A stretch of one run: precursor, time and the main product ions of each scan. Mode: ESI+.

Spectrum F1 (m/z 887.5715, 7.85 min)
strong (above 25% of base peak): 887.5701 885.5558 610.2736 609.2701 608.2600 607.2540 592.2630 591.2595
weak (below 25%): 884.5417 883.5413 870.5642 869.5621 611.2770 606.2470 594.2761 593.2712 559.2321 550.2509 549.2474 548.2373 547.2333 533.2516 531.2365

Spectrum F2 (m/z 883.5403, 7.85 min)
strong (above 25% of base peak): 883.5405 609.2699 608.2616 607.2548 593.2745 592.2631 591.2595
weak (below 25%): 870.5638 869.5628 610.2742 606.2435 605.2396 594.2807 559.2318 549.2483 548.2366 547.2351 533.2535 532.2443 531.2350

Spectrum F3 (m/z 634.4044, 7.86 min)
strong (above 25% of base peak): 634.4041 479.2686 352.1655 225.0563
weak (below 25%): 632.6189 632.4973 632.4142 631.5176 616.4421 610.4557 609.4462 593.2825 591.4328 575.2733 481.2728 480.2781 373.2301 366.1802 355.2177 353.1694 287.2253 283.2476 251.1918 250.1298 246.1336 239.0714 232.1141 226.0598 211.1368 210.1306 181.0287 168.0802 156.1132 100.0808

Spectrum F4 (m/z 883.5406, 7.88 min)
strong (above 25% of base peak): 883.5403 609.2697 608.2605 593.2743 592.2629 591.2597
weak (below 25%): 870.5657 869.5619 610.2749 607.2534 606.2437 605.2386 594.2810 559.2316 549.2445 548.2410 547.2296 533.2500 531.2382 529.2205

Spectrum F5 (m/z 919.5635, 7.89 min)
strong (above 25% of base peak): 919.5642 917.5829 639.2817 622.2769 591.2607 551.2675 536.2390 476.2149
weak (below 25%): 916.6887 915.6927 903.5668 902.5627 901.5462 886.5557 885.5589 678.3089 677.2961 641.2646 640.2825 632.3911 623.2810 608.2608 607.2565 594.2840 593.2675 592.2657 579.2547 552.2723 537.2380 535.2361 532.2381 531.2374 520.2405 519.2375 477.2173 210.1320

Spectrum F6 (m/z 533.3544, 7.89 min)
strong (above 25% of base peak): 391.2579 390.2545 263.1479
weak (below 25%): 264.1488 253.1405

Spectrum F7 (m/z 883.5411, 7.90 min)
strong (above 25% of base peak): 883.5375 609.2695 608.2620 593.2744 592.2650 591.2587
weak (below 25%): 870.5651 869.5635 610.2731 607.2526 606.2443 605.2383 594.2779 559.2322 550.2523 549.2469 548.2374 534.2550 533.2523 531.2375

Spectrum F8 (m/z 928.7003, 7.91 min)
strong (above 25% of base peak): 928.6998
weak (below 25%): 926.6881 926.5559 655.2731 651.1889 650.1943 649.1931 647.2348 629.2471 623.2481 621.2307 618.4114 617.3956 616.3940 605.2509 591.2216 574.4696 563.2183 489.2910 362.1849 310.1506 262.1261 210.1345

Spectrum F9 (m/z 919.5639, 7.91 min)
strong (above 25% of base peak): 919.5649 917.5807 677.3004 639.2795 591.2600
weak (below 25%): 916.6703 915.6852 903.5588 902.5513 886.5616 885.5558 678.2993 641.2606 640.2839 635.2963 632.3871 623.2838 622.2820 609.2299 608.2571 607.2494 593.2731 592.2603 579.2598 552.2706 551.2677 537.2467 536.2359 535.2312 533.2516 532.2321 531.2354 519.2319 476.2154 475.2131 210.1324

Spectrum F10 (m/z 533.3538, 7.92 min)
strong (above 25% of base peak): 391.2582 390.2544 263.1488
weak (below 25%): 533.3492 531.3502 264.1510 264.0639 253.1410 248.1124

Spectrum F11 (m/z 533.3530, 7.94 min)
strong (above 25% of base peak): 390.2538 263.1484
weak (below 25%): 391.2564 264.1509 253.1408 248.1151

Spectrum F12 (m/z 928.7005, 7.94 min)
strong (above 25% of base peak): 928.7010 926.6867
weak (below 25%): 926.6086 925.5324 675.5036 655.2769 650.1862 649.2711 649.1879 623.2473 621.2513 617.3975 616.3922 591.2249 574.4438 563.2292 503.3102 489.2847 376.2093 362.1815 262.1302 210.1326

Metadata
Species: Moorena bouillonii
Mass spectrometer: impact HD
Sample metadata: latitude and longitude as deposited: 13.65 N, 144.85 E; material: cyanobacterial biomass; extract: dichloromethane-methanol (2:1); shrimp association: shrimp; setting: Guam
Dataset: Moorena bouillonii extracts
Tags: Cyanobacterium, Moorena bouillonii
Accession: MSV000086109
